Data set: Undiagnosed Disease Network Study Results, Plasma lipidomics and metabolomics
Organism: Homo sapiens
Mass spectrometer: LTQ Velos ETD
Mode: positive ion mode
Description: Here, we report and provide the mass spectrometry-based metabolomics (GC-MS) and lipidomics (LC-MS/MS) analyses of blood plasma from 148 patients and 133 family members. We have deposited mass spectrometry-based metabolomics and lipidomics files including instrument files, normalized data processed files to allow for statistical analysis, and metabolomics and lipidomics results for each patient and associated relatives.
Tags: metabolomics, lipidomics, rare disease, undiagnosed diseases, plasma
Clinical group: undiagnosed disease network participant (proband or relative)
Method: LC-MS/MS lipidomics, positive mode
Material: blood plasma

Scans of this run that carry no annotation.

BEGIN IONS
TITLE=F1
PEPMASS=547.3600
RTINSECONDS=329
529.110 999
530.289 956
448.964 684
487.367 385
538.304 305
486.747 301
488.401 227
538.969 222
511.233 213
503.364 190
515.405 175
284.975 163
411.083 153
491.321 143
489.344 134
484.080 131
417.294 129
485.157 127
357.226 123
445.366 119
461.714 104
415.368 100
427.188 94
469.419 94
405.118 92
386.832 91
459.289 83
428.224 79
462.815 78
405.987 72
167.089 70
341.201 67
437.311 65
235.034 65
479.447 65
307.919 60
END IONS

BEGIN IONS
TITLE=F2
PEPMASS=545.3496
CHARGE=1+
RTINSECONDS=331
527.418 999
453.252 433
536.274 418
293.309 385
528.329 376
371.272 288
477.345 271
447.059 244
451.238 239
485.866 232
501.349 225
357.226 212
265.315 207
489.235 201
280.915 197
485.092 181
247.073 172
323.943 171
482.460 168
261.084 160
309.035 147
342.226 147
457.347 144
474.930 142
455.293 139
417.205 135
358.283 131
299.834 129
138.973 119
481.270 113
412.382 105
415.160 102
487.447 99
255.181 95
305.263 92
499.517 83
END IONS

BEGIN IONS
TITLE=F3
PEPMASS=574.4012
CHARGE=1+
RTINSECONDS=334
556.440 999
471.116 774
542.284 699
557.270 614
555.306 539
487.179 482
485.148 309
510.950 278
476.465 253
541.332 245
488.357 232
377.167 219
515.275 216
489.219 210
386.706 209
368.353 191
317.199 190
385.289 166
514.259 164
558.117 159
427.356 143
235.156 138
286.161 136
538.993 115
517.088 115
433.055 108
546.892 101
467.297 100
227.020 97
564.889 93
516.142 93
221.038 92
419.319 92
559.525 91
486.159 91
442.095 90
END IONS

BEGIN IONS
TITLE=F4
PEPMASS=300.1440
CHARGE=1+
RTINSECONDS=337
283.209 999
282.214 677
240.105 241
258.206 173
167.951 122
265.242 116
242.083 95
259.135 91
243.976 69
151.103 68
85.094 65
108.146 61
139.184 58
165.937 53
196.244 52
182.195 49
214.272 48
175.175 46
284.163 45
171.209 41
END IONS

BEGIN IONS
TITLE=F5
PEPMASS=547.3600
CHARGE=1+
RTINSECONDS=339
284.871 999
306.853 618
386.823 236
466.790 205
234.910 185
269.145 163
133.086 155
375.217 151
357.147 148
385.249 141
347.014 126
309.813 114
232.772 114
248.947 110
120.966 110
142.946 110
END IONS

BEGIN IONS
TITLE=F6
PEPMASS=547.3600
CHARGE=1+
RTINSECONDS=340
530.309 999
529.201 679
487.030 480
449.013 342
488.201 147
489.224 142
459.298 110
505.296 107
475.981 102
417.205 100
538.502 95
461.542 93
485.227 91
473.193 89
511.295 81
515.313 78
357.131 71
433.153 68
305.267 64
501.353 62
339.090 52
284.811 51
355.320 47
175.062 46
415.147 45
343.235 44
327.157 44
427.220 44
519.252 42
387.123 40
END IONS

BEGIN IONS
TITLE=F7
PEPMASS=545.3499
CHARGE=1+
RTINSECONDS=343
184.068 999
527.276 966
185.927 442
509.198 389
385.155 233
485.207 165
431.180 149
486.302 149
487.274 143
456.510 127
446.919 127
528.292 111
499.460 111
381.105 107
481.343 105
489.053 103
526.358 103
409.013 96
460.915 96
185.161 92
506.908 86
179.208 86
341.232 85
211.077 82
186.982 79
309.058 78
478.290 76
383.099 73
367.799 49
281.094 48
468.420 47
501.424 41
278.138 41
END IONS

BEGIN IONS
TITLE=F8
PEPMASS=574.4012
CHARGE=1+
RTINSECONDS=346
487.254 999
542.294 999
556.483 990
557.388 834
511.194 590
555.867 569
539.196 520
565.236 510
489.130 323
451.352 315
468.887 276
514.438 243
385.397 205
559.710 197
245.163 193
462.267 193
450.041 190
452.375 183
537.780 161
499.404 160
532.994 153
513.554 147
423.935 146
506.142 145
488.240 143
331.040 140
431.915 137
529.384 132
471.011 130
269.047 127
367.378 122
328.205 122
453.087 120
419.368 118
361.344 117
536.317 114
END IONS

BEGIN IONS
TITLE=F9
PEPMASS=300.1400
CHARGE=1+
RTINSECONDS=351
282.138 999
283.083 976
254.285 240
226.174 234
241.248 161
240.094 152
109.981 143
219.117 139
98.092 116
197.203 114
239.198 113
100.105 113
85.085 100
264.246 95
157.025 77
195.113 77
255.115 75
283.971 61
123.090 57
222.137 55
201.099 55
115.940 49
165.060 47
243.298 43
258.110 40
END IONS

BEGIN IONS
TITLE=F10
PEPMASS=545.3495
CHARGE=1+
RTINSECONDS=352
527.372 999
484.971 266
526.382 233
454.354 204
183.955 179
504.391 135
135.141 119
441.128 112
488.401 108
281.149 95
167.954 95
187.034 93
299.285 85
239.072 83
427.214 80
528.436 75
184.990 75
453.221 70
422.133 66
509.508 65
477.494 62
529.100 62
428.342 59
188.910 53
445.491 43
END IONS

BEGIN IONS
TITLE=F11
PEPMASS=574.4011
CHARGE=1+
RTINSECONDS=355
556.288 999
542.285 806
451.308 705
452.398 337
555.407 333
431.190 319
515.138 288
557.370 257
442.289 246
420.371 242
487.229 223
419.340 192
488.379 179
486.260 167
483.190 159
525.019 157
492.239 133
351.320 123
514.091 119
537.461 115
517.142 112
471.345 101
461.280 97
538.375 94
438.187 87
297.173 85
237.918 85
338.020 85
484.995 84
159.114 82
516.242 81
449.366 80
429.170 77
243.134 76
357.349 76
457.706 74
END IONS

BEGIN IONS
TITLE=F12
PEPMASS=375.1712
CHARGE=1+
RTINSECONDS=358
319.109 999
375.172 660
263.047 447
END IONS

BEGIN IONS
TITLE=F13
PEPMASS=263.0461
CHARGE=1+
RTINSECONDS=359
245.152 999
263.045 267
217.126 88
183.059 77
189.156 73
203.137 72
165.069 72
231.076 71
219.168 61
163.129 50
235.078 49
167.191 45
159.030 41
END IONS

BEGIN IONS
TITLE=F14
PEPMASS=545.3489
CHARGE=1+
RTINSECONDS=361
527.287 999
526.180 912
484.286 399
383.027 265
185.903 251
487.404 173
421.282 154
525.256 152
184.045 148
187.030 137
485.074 108
293.341 93
154.997 67
451.967 59
367.078 43
END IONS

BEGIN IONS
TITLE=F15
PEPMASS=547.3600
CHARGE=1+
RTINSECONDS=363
530.382 999
487.297 695
529.450 620
528.719 176
488.493 171
427.239 164
511.413 137
486.314 135
515.346 135
538.167 126
291.232 108
357.199 102
483.417 96
489.418 85
503.273 83
449.012 73
485.389 72
284.985 71
459.316 69
443.428 65
504.247 65
415.305 64
305.205 63
463.087 58
373.420 51
527.932 49
417.183 49
505.319 47
387.169 46
411.173 45
473.367 44
433.399 43
475.315 43
END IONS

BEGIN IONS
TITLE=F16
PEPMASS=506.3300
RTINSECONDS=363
433.241 999
377.178 603
489.303 547
184.073 545
376.175 428
432.238 248
146.981 42
END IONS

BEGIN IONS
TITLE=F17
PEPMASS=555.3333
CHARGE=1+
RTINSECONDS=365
537.297 999
497.205 250
546.832 170
313.271 163
393.365 120
538.362 98
493.257 96
481.259 91
470.283 90
495.416 80
275.112 72
511.349 66
523.255 65
500.129 61
225.115 58
487.256 56
437.052 53
519.431 49
453.245 46
520.432 45
457.174 44
397.213 43
473.086 43
536.042 42
375.257 41
END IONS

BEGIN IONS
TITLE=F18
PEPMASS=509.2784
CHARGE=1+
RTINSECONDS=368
453.156 999
491.300 494
454.299 187
449.169 128
492.301 117
473.300 98
397.225 76
450.153 73
475.321 65
379.198 59
451.200 54
463.324 52
283.128 50
435.156 50
421.136 48
349.269 46
339.294 44
222.932 44
481.232 43
254.207 41
END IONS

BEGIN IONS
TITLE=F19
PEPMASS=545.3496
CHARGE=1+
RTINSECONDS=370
527.361 999
184.033 352
484.154 297
485.071 212
509.108 133
185.068 128
469.149 126
409.122 90
470.257 90
513.177 87
267.097 78
457.167 77
486.069 73
269.108 72
335.006 70
409.907 69
487.103 69
407.132 60
307.111 60
413.941 57
385.175 57
355.157 53
399.269 53
357.041 49
471.281 48
488.267 45
415.166 45
497.138 41
214.982 41
END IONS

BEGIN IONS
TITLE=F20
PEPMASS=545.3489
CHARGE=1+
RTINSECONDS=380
527.329 999
184.040 960
185.031 198
526.329 95
485.215 50
END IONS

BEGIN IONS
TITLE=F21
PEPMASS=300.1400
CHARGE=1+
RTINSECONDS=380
283.149 999
264.233 446
200.202 391
258.188 349
226.145 242
241.199 217
254.059 206
272.146 183
265.328 166
268.334 157
214.749 153
243.175 143
185.083 132
95.096 131
210.240 104
114.093 103
270.119 91
169.111 82
109.020 76
172.148 68
202.049 63
239.100 62
181.224 62
96.088 62
157.131 61
100.137 53
152.060 51
168.140 48
210.961 41
END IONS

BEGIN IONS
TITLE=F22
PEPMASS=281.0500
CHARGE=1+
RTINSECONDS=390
263.217 999
207.204 807
206.202 675
151.122 510
267.099 276
181.178 154
189.183 129
149.955 126
265.245 120
167.164 115
111.089 106
269.255 105
121.103 102
137.008 97
125.019 95
199.212 91
105.003 84
173.208 82
268.070 78
245.291 69
246.000 67
164.874 54
136.073 49
216.922 47
149.014 42
END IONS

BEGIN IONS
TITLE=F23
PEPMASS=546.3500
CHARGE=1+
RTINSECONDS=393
184.024 999
528.318 994
527.343 386
185.037 362
186.012 175
529.326 146
END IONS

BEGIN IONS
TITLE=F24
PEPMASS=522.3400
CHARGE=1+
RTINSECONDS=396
184.073 999
185.077 410
186.078 270
END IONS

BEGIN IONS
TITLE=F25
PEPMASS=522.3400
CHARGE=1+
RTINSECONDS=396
504.275 999
183.998 865
184.994 374
186.008 234
503.270 204
END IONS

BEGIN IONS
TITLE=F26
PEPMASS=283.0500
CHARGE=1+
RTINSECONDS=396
265.174 999
266.979 748
266.136 343
209.056 331
177.098 289
270.150 239
237.169 228
251.031 199
247.091 140
247.844 126
264.152 125
268.084 106
219.158 101
268.947 98
133.106 95
173.002 83
135.111 58
270.916 57
86.121 57
227.165 55
180.152 51
171.104 50
221.118 48
195.016 42
240.167 42
END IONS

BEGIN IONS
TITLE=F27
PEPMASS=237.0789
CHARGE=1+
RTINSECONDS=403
219.141 999
104.083 402
218.162 203
195.195 153
201.131 147
177.114 137
179.154 124
123.028 117
140.952 88
139.077 66
153.105 62
161.931 59
72.994 57
147.119 55
214.004 51
181.125 47
208.881 44
131.006 42
END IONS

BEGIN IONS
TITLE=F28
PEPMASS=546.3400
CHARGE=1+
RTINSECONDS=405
184.073 999
104.107 410
185.077 368
186.078 221
546.346 208
105.110 123
528.335 94
END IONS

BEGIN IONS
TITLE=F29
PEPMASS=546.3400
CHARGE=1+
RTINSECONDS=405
528.274 999
527.320 640
183.993 262
529.285 190
185.009 101
186.013 42
526.453 40
END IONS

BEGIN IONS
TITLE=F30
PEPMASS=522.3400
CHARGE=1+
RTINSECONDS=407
184.073 999
104.107 429
185.077 391
522.346 276
186.078 271
105.110 129
504.335 121
END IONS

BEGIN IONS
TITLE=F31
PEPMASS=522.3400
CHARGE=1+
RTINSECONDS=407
504.312 999
503.348 257
184.033 254
185.043 105
186.033 79
502.348 47
END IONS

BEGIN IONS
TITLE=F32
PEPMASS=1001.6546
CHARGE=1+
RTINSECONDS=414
184.073 999
104.107 554
520.340 508
482.324 491
464.313 88
502.330 87
END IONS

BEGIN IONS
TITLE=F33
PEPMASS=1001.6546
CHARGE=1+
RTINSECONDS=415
520.246 999
482.262 705
623.384 250
585.345 212
502.280 145
464.270 123
534.300 61
496.270 49
END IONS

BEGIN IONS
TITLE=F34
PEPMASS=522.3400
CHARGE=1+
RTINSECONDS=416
184.073 999
104.107 438
185.077 387
522.346 290
186.078 289
105.110 147
504.335 117
END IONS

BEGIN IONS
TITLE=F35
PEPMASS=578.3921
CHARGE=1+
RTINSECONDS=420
520.302 999
560.488 294
559.477 204
147.096 55
561.390 45
541.478 40
END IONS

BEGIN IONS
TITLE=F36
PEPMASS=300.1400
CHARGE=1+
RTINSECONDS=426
282.024 999
283.126 572
291.270 208
264.279 197
168.033 175
240.075 158
237.153 152
143.033 132
171.183 109
269.953 93
263.312 88
161.114 86
283.932 77
246.191 76
105.934 68
183.056 67
194.153 60
156.061 55
129.968 52
265.126 51
211.936 49
END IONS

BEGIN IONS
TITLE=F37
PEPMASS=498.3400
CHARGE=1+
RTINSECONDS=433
184.073 999
185.077 402
186.078 322
498.345 46
END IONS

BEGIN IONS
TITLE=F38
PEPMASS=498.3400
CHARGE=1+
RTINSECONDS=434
480.242 999
183.991 902
184.967 375
479.265 339
185.976 237
478.262 44
END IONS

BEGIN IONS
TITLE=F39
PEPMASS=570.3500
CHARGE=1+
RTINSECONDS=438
184.073 999
104.107 502
570.355 164
510.268 96
552.345 87
511.270 71
END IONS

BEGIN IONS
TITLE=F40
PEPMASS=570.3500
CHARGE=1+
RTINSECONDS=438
552.286 999
183.976 212
553.317 135
510.192 101
511.184 71
371.139 57
END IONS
